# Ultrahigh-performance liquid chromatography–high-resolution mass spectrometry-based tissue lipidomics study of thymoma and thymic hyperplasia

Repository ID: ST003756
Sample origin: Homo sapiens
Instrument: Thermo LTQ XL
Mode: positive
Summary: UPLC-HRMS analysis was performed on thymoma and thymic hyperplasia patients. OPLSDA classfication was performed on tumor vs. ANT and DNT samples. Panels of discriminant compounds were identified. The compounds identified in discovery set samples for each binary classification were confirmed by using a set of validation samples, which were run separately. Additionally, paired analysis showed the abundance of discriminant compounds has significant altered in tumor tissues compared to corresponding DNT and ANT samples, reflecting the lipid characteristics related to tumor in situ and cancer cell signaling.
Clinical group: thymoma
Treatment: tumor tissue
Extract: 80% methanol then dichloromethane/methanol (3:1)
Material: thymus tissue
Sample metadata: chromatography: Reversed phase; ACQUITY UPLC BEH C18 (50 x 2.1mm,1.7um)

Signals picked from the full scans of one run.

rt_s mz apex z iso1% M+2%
517 760.283 1.5e4 - - -
517 734.440 1.4e4 - - -
518 906.606 4.0e4 1 59 -
518 760.735 3.3e4 - - -
518 520.507 1.3e4 - - -
518 702.532 1.2e4 - - -
518 734.432 1.2e4 - - -
519 760.713 3.4e4 - - -
519 760.333 1.8e4 - - -
519 820.584 1.2e4 - - -
519 189.102 1.2e4 - - -
520 273.494 2.7e4 - - -
520 761.683 2.3e4 - - -
520 767.540 1.2e4 - - -
520 184.170 1.1e4 - - -
521 815.624 3.2e4 - - -
521 738.582 1.9e4 - - -
521 537.534 1.3e4 - - -
521 719.580 1.0e4 - - -
522 730.539 1.1e4 - - -
522 168.909 1.0e4 - - -
523 786.481 5.4e4 1 41 -
523 786.786 3.1e4 1 74 -
523 429.351 2.7e4 - - -
523 193.360 2.7e4 - - -
523 797.588 2.5e4 - - -
523 763.531 2.1e4 - - -
523 902.569 2.1e4 - - -
523 760.396 2.0e4 - - -
523 731.626 1.8e4 - - -
523 821.586 1.8e4 - - -
523 200.169 4.9e4 - - -
523 792.569 3.2e4 - - -
523 786.231 2.7e4 - - -
523 870.550 2.0e4 - - -
523 785.088 1.8e4 - - -
523 283.451 1.1e4 - - -
524 790.610 1.1e5 - - -
524 760.541 9.1e4 - - -
524 810.568 8.6e4 - - -
524 196.653 7.8e4 - - -
524 786.510 7.4e4 1 41 -
524 809.586 5.8e4 - - -
524 789.627 5.6e4 - - -
524 786.491 5.1e4 1 54 -
524 786.727 4.7e4 1 68 -
524 824.554 3.4e4 - - -
524 728.549 3.1e4 - - -
524 786.321 2.6e4 2 104 -
524 793.048 1.7e4 - - -
524 786.199 1.6e4 - - -
524 198.380 1.5e4 - - -
524 780.237 1.4e4 - - -
524 793.189 1.1e4 - - -
525 786.694 7.6e4 1 46 23
525 196.903 3.5e4 - - -
525 787.761 2.9e4 - - -
525 786.367 2.2e4 2 149 -
525 171.800 1.9e4 - - -
525 787.837 1.8e4 - - -
525 786.305 1.8e4 - - -
525 171.911 1.7e4 - - -
525 786.219 1.7e4 - - -
525 315.442 1.5e4 - - -
525 786.259 1.5e4 - - -
525 193.488 1.3e4 - - -
525 283.645 1.2e4 - - -
526 787.655 7.4e4 1 28 -
526 198.299 6.8e4 - - -
526 786.343 4.4e4 2 53 -
526 787.694 4.0e4 - - -
526 786.892 2.9e4 - - -
526 786.354 2.9e4 2 127 -
526 800.666 2.7e4 - - -
526 786.396 2.6e4 3 229 -
526 786.905 2.4e4 2 72 -
526 196.778 2.2e4 - - -
526 786.293 2.1e4 - - -
526 787.029 1.5e4 - - -
526 793.064 1.5e4 - - -
526 761.434 1.1e4 - - -
526 283.839 1.0e4 - - -
527 808.582 1.1e5 - - -
527 786.331 2.6e4 2 104 -
527 786.818 2.6e4 1 74 -
527 692.522 2.4e4 - - -
527 786.868 2.2e4 - - -
527 760.778 2.0e4 - - -
527 787.441 1.9e4 3 140 -
527 787.872 1.9e4 - - -
527 174.802 1.7e4 - - -
527 174.691 1.7e4 - - -
527 198.218 1.5e4 - - -
527 294.577 1.1e4 - - -
528 429.343 3.2e4 - - -
528 787.453 2.4e4 3 77 -
528 170.066 2.1e4 - - -
528 805.570 1.9e4 - - -
528 412.777 1.6e4 - - -
528 787.420 1.5e4 3 221 -
